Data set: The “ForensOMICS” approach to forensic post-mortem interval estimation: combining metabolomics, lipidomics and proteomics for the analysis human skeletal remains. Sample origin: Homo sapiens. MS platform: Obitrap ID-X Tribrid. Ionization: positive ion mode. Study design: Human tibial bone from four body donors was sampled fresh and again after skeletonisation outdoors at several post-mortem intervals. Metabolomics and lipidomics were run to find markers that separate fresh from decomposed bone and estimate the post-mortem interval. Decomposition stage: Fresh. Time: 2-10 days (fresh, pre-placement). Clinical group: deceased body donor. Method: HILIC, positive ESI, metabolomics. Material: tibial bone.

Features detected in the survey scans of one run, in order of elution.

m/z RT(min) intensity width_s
143.1175 5.17 6.2e4 6
605.3027 5.17 5.9e4 5
114.4098 5.19 1.6e5 6
593.0872 5.19 8.4e4 7
563.7358 5.19 8.3e4 6
688.4337 5.19 7.7e4 5
114.4120 5.20 8.6e4 5
113.7211 5.20 7.3e4 6
228.1214 5.20 6.6e4 6
481.2607 5.21 5.3e4 5
249.1063 5.22 3.4e5 5
836.0862 5.22 2.9e5 2
326.3772 5.22 2.7e5 3
577.7432 5.22 2.0e5 3
731.4573 5.22 2.0e5 7
778.0448 5.22 2.0e5 3
548.3920 5.22 1.9e5 7
800.0575 5.22 1.8e5 6
293.1212 5.22 1.7e5 8
772.6128 5.22 1.7e5 2
113.7233 5.22 1.6e5 7
775.4830 5.22 1.5e5 5
646.4672 5.22 1.5e5 4
271.1392 5.22 1.4e5 6
788.6074 5.22 1.4e5 3
797.4961 5.22 1.3e5 2
555.3520 5.22 1.3e5 4
349.1827 5.22 1.2e5 4
740.4625 5.22 1.1e5 2
491.8748 5.22 1.1e5 5
836.5867 5.22 1.1e5 5
437.2350 5.22 1.0e5 4
583.0746 5.22 1.0e5 5
817.6421 5.22 9.9e4 5
393.2094 5.22 9.6e4 4
832.6341 5.22 9.5e4 3
638.9714 5.22 8.8e4 6
820.0108 5.22 8.8e4 6
508.9937 5.22 8.5e4 6
842.0236 5.22 8.4e4 6
902.1256 5.22 8.3e4 5
291.0443 5.22 8.0e4 6
525.2869 5.22 8.0e4 4
305.1562 5.22 7.9e4 9
534.3864 5.22 7.4e4 18
565.3602 5.22 7.2e4 3
253.1285 5.22 7.2e4 4
946.1519 5.22 6.9e4 7
887.6079 5.22 6.6e4 3
735.0212 5.22 6.6e4 6
636.7785 5.22 6.6e4 8
384.1987 5.22 6.4e4 6
666.1296 5.22 6.4e4 11
582.3692 5.22 6.3e4 5
612.5023 5.22 6.1e4 3
863.5355 5.22 5.7e4 7
497.2350 5.22 5.7e4 6
540.4458 5.22 5.7e4 6
409.1832 5.22 5.6e4 3
401.2614 5.22 5.6e4 18
640.4019 5.22 5.5e4 5
453.2091 5.22 5.2e4 5
341.1812 5.22 5.0e4 12
685.5638 5.22 4.7e4 9
151.1436 5.23 2.8e5 4
289.0460 5.23 1.9e5 5
538.0096 5.23 1.3e5 5
174.1231 5.23 7.6e4 8
204.1225 5.23 5.8e4 6
235.9726 5.25 1.2e5 7
114.0824 5.26 5.8e4 3
755.5294 5.29 3.2e5 3
563.4014 5.29 3.0e5 2
748.5350 5.29 2.9e5 2
835.5840 5.29 2.7e5 5
904.6907 5.29 2.7e5 2
734.5195 5.29 2.6e5 2
777.5425 5.29 2.5e5 9
665.4178 5.29 2.5e5 2
860.6649 5.29 2.5e5 2
799.5553 5.29 2.4e5 2
709.4440 5.29 2.3e5 2
643.4048 5.29 2.3e5 2
550.4178 5.29 2.1e5 2
513.8877 5.29 2.1e5 2
621.3914 5.29 2.1e5 2
533.7170 5.29 2.0e5 2
992.7431 5.29 2.0e5 2
607.0937 5.29 2.0e5 2
772.6121 5.29 1.9e5 3
483.3757 5.29 1.8e5 2
731.9586 5.29 1.8e5 2
552.3505 5.29 1.8e5 5
775.4824 5.29 1.8e5 3
753.4696 5.29 1.8e5 2
876.6593 5.29 1.7e5 2
592.4181 5.29 1.6e5 7
523.3346 5.29 1.6e5 2
821.5686 5.29 1.6e5 2
744.5816 5.29 1.5e5 2
640.5348 5.29 1.5e5 2
696.4359 5.29 1.4e5 2
438.3782 5.29 1.4e5 2
880.1113 5.29 1.4e5 2
539.3828 5.29 1.4e5 2
819.5088 5.29 1.3e5 5
568.3987 5.29 1.2e5 4
636.4443 5.29 1.2e5 3
596.5084 5.29 1.2e5 2
583.4090 5.29 1.2e5 2
554.0578 5.29 1.2e5 2
797.9976 5.29 1.1e5 2
622.4402 5.29 1.1e5 2
700.5558 5.29 1.1e5 2
493.9838 5.29 1.1e5 2
843.5801 5.29 1.1e5 3
582.0356 5.29 1.1e5 2
946.1506 5.29 1.1e5 3
533.3394 5.29 1.0e5 6
524.3729 5.29 9.8e4 3
611.0516 5.29 9.8e4 5
524.4509 5.29 9.5e4 2
553.0196 5.29 9.4e4 2
528.9053 5.29 8.8e4 5
651.1200 5.29 8.7e4 3
452.3937 5.29 8.7e4 3
640.7369 5.29 8.5e4 2
815.0751 5.29 8.4e4 3
624.9553 5.29 8.3e4 5
479.3088 5.29 7.7e4 2
512.4145 5.29 7.6e4 16
680.8041 5.29 7.5e4 7
902.6249 5.29 7.2e4 3
848.5135 5.29 7.2e4 3
627.4352 5.29 7.0e4 9
729.5901 5.29 7.0e4 2
668.9819 5.29 6.5e4 2
625.7276 5.29 6.5e4 12
464.2983 5.29 6.4e4 12
480.4250 5.29 6.4e4 8
710.4923 5.29 6.2e4 5
305.3024 5.29 6.1e4 10
538.3439 5.29 6.1e4 2
567.6943 5.29 6.0e4 11
804.4872 5.29 5.8e4 11
637.1131 5.29 5.6e4 7
368.1927 5.29 5.5e4 5
217.1289 5.29 5.4e4 4
390.1747 5.29 5.4e4 5
892.5394 5.29 5.4e4 10
328.2322 5.29 5.2e4 7
519.3754 5.29 5.1e4 2
885.5470 5.29 5.1e4 6
665.7952 5.29 5.1e4 8
888.1101 5.29 4.7e4 6
214.1180 5.31 2.4e5 7
289.0398 5.31 8.1e4 5
226.0792 5.32 8.2e4 5
397.1712 5.32 6.5e4 7
598.0843 5.35 6.3e4 7
721.5050 5.35 6.2e4 5
286.1865 5.38 7.2e4 7
201.1340 5.40 7.4e4 5
298.1388 5.40 5.6e4 7
337.1474 5.40 4.7e4 7
578.4124 5.41 1.1e5 7
173.4575 5.41 1.0e5 3
423.2744 5.41 7.9e4 3
483.1866 5.41 7.3e4 8
121.0643 5.41 6.5e4 3
901.6233 5.42 8.3e4 6
612.4246 5.45 7.2e4 3
945.6512 5.45 5.1e4 5
104.4083 5.47 1.3e5 6
103.8065 5.47 1.2e5 4
611.0527 5.47 9.3e4 3
563.7363 5.47 8.8e4 2
207.2060 5.48 1.7e5 5
268.1033 5.49 1.4e5 6
338.1425 5.49 1.3e5 4
103.8078 5.50 3.3e5 6
471.7945 5.50 3.2e5 3
426.2343 5.51 8.9e4 8
342.1766 5.51 8.6e4 8
792.5633 5.52 2.7e5 3
816.6378 5.52 2.5e5 3
549.0615 5.52 2.5e5 4
992.7418 5.52 2.4e5 5
771.0493 5.52 2.4e5 2
567.3605 5.52 2.3e5 2
822.0706 5.52 2.1e5 5
665.9194 5.52 2.1e5 3
857.5968 5.52 2.0e5 8
526.4307 5.52 1.9e5 4
861.6664 5.52 1.8e5 5
687.9323 5.52 1.8e5 2
523.3346 5.52 1.8e5 7
880.1116 5.52 1.7e5 4
797.4952 5.52 1.6e5 3
524.4508 5.52 1.6e5 4
626.0637 5.52 1.5e5 2
646.9689 5.52 1.4e5 3
832.6324 5.52 1.4e5 2
923.6356 5.52 1.3e5 7
580.4282 5.52 1.3e5 6
877.6635 5.52 1.1e5 4
612.7602 5.52 1.1e5 4
364.1587 5.54 1.2e5 7
146.0806 5.55 1.8e5 6
453.7843 5.55 9.0e4 3
641.5377 5.55 6.9e4 3
492.8147 5.55 6.1e4 2
308.1207 5.56 1.2e5 5
144.9816 5.57 2.7e5 16
173.4589 5.57 2.6e5 3
367.1973 5.57 4.8e4 8
612.4254 5.62 5.3e4 6
276.1797 5.62 4.8e4 8
114.0657 5.63 2.8e5 20
194.1170 5.63 2.0e5 10
734.5196 5.63 1.9e5 17
145.0966 5.63 1.8e5 7
876.6591 5.63 1.6e5 2
621.8927 5.63 1.6e5 2
636.7786 5.63 1.3e5 3
616.9585 5.63 1.3e5 2
558.4160 5.63 1.3e5 10
920.6854 5.63 1.1e5 18
924.1380 5.63 1.1e5 5
468.3884 5.63 9.5e4 3
511.8276 5.63 9.4e4 3
305.1561 5.63 9.2e4 4
554.3926 5.63 9.0e4 4
641.7756 5.63 8.8e4 3
866.0969 5.63 8.6e4 3
798.4992 5.63 8.5e4 3
607.7618 5.63 8.2e4 3
598.0840 5.63 8.2e4 3
833.6372 5.63 8.0e4 3
514.3892 5.63 8.0e4 3
651.1201 5.63 7.7e4 5
848.5139 5.63 7.6e4 3
124.0753 5.63 7.2e4 4
464.4302 5.63 7.1e4 3
436.3988 5.63 6.9e4 4
735.0212 5.63 6.9e4 3
550.9197 5.63 6.7e4 2
305.3023 5.63 6.5e4 9
749.5375 5.63 5.3e4 3
641.3606 5.63 5.2e4 3
425.3104 5.64 6.2e4 20
125.0705 5.72 7.6e4 6
227.1495 5.72 7.0e4 6
527.9030 5.73 3.3e5 6
326.3772 5.73 2.8e5 22
173.4607 5.73 2.7e5 2
835.5838 5.73 2.7e5 23
563.0669 5.73 2.4e5 3
687.4305 5.73 2.3e5 3
857.5966 5.73 2.3e5 15
513.8874 5.73 2.2e5 8
792.5610 5.73 2.1e5 8
491.3730 5.73 2.1e5 8
904.6905 5.73 2.0e5 9
552.3503 5.73 2.0e5 3
665.9192 5.73 1.9e5 4
567.0257 5.73 1.9e5 4
304.2990 5.73 1.8e5 7
731.9580 5.73 1.8e5 3
799.5551 5.73 1.8e5 6
775.4824 5.73 1.8e5 2
816.6383 5.73 1.7e5 12
879.6098 5.73 1.6e5 23
652.4097 5.73 1.6e5 22
721.5048 5.73 1.5e5 5
578.4125 5.73 1.5e5 5
814.5741 5.73 1.4e5 13
901.6230 5.73 1.4e5 3
772.6123 5.73 1.4e5 12
821.5684 5.73 1.4e5 3
607.4280 5.73 1.3e5 6
788.6069 5.73 1.3e5 3
300.2008 5.73 1.3e5 4
131.1619 5.73 1.3e5 64
438.3781 5.73 1.2e5 12
599.8800 5.73 1.2e5 3
394.3519 5.73 1.2e5 3
832.6329 5.73 1.1e5 18
596.5079 5.73 1.1e5 4
640.5339 5.73 1.1e5 4
949.7203 5.73 1.1e5 24
843.5807 5.73 1.1e5 6
433.2831 5.73 1.1e5 13
660.9843 5.73 1.1e5 7
861.6671 5.73 1.0e5 10
594.9449 5.73 1.0e5 5
611.0516 5.73 1.0e5 2
993.7462 5.73 1.0e5 4
740.4620 5.73 1.0e5 4
508.9932 5.73 9.9e4 4
583.0740 5.73 9.0e4 3
508.4559 5.73 8.7e4 4
480.4247 5.73 8.6e4 4
570.4560 5.73 8.5e4 23
612.7592 5.73 8.4e4 4
371.2272 5.73 8.2e4 9
863.5342 5.73 8.1e4 8
793.0627 5.73 8.1e4 3
424.3628 5.73 7.9e4 5
700.5551 5.73 7.5e4 6
408.3675 5.73 7.4e4 3
452.3938 5.73 7.4e4 4
760.4607 5.73 7.2e4 2
946.1512 5.73 7.0e4 4
316.1971 5.73 6.8e4 6
523.6682 5.73 6.8e4 5
569.0676 5.73 6.6e4 4
680.8042 5.73 6.4e4 3
668.9818 5.73 6.4e4 3
757.0328 5.73 6.4e4 6
881.1135 5.73 6.2e4 3
568.4768 5.73 6.1e4 11
341.1812 5.73 5.6e4 6
498.2661 5.73 5.5e4 9
627.1004 5.73 5.3e4 16
396.1872 5.73 5.2e4 9
114.0909 5.73 4.9e4 42
239.1482 5.74 2.3e5 103
548.3918 5.74 2.3e5 5
368.1925 5.74 2.0e5 6
577.7424 5.74 2.0e5 6
709.9453 5.74 1.9e5 5
553.7236 5.74 1.5e5 6
482.4043 5.74 1.5e5 5
172.1326 5.74 1.4e5 7
622.1028 5.74 1.3e5 4
390.1746 5.74 1.2e5 6
593.0867 5.74 1.2e5 3
469.3599 5.74 1.1e5 2
534.3866 5.74 1.1e5 2
596.3759 5.74 1.1e5 4
539.3827 5.74 1.1e5 5
644.4076 5.74 1.0e5 2
426.2457 5.74 9.8e4 3
567.6946 5.74 9.3e4 3
128.0814 5.74 8.7e4 6
157.1079 5.74 8.3e4 8
708.5098 5.74 8.0e4 6
622.3947 5.74 7.5e4 3
597.0452 5.74 7.4e4 4
540.4455 5.74 6.6e4 9
464.6330 5.74 6.1e4 15
665.7943 5.74 5.8e4 6
413.2137 5.74 5.5e4 9
537.5344 5.74 5.4e4 3
413.2501 5.74 5.1e4 4
705.5117 5.74 5.0e4 5
932.1344 5.74 4.8e4 6
214.1180 5.78 1.3e5 8
194.1282 5.78 5.5e4 7
231.1444 5.79 2.3e5 6
146.1170 5.79 1.9e5 7
190.1180 5.79 1.2e5 6
356.1921 5.79 5.1e4 7
592.4182 5.84 2.6e5 2
611.0514 5.84 1.5e5 3
143.1174 5.84 1.1e5 6
305.1563 5.84 8.7e4 6
655.4118 5.84 8.2e4 7
666.1295 5.84 7.9e4 3
519.0414 5.84 7.8e4 4
640.4020 5.84 7.1e4 6
611.7210 5.84 6.5e4 6
293.1123 5.84 6.2e4 7
804.4868 5.84 6.0e4 4
892.5395 5.84 5.8e4 12
534.0509 5.86 1.4e5 11
524.7072 5.86 7.4e4 8
600.3818 5.86 6.2e4 5
266.1104 5.86 6.2e4 5
173.4600 5.88 1.2e5 4
163.1225 5.89 8.0e4 7
313.1498 5.92 1.2e5 8
166.0718 5.94 2.1e5 6
335.1316 5.94 2.0e5 6
478.9738 5.94 1.5e5 2
640.7367 5.94 1.0e5 3
572.9316 5.94 9.3e4 3
539.2812 5.94 8.4e4 19
120.0552 5.94 7.5e4 6
697.4386 5.94 6.8e4 3
357.1763 5.94 5.8e4 8
272.2071 5.94 5.4e4 4
745.5846 5.94 5.0e4 16
479.6426 5.94 4.8e4 6
364.1496 5.97 7.9e4 11
174.0132 5.98 1.1e5 7
156.1014 5.98 8.6e4 13
489.8055 5.98 4.8e4 6
408.1848 5.99 2.2e5 8
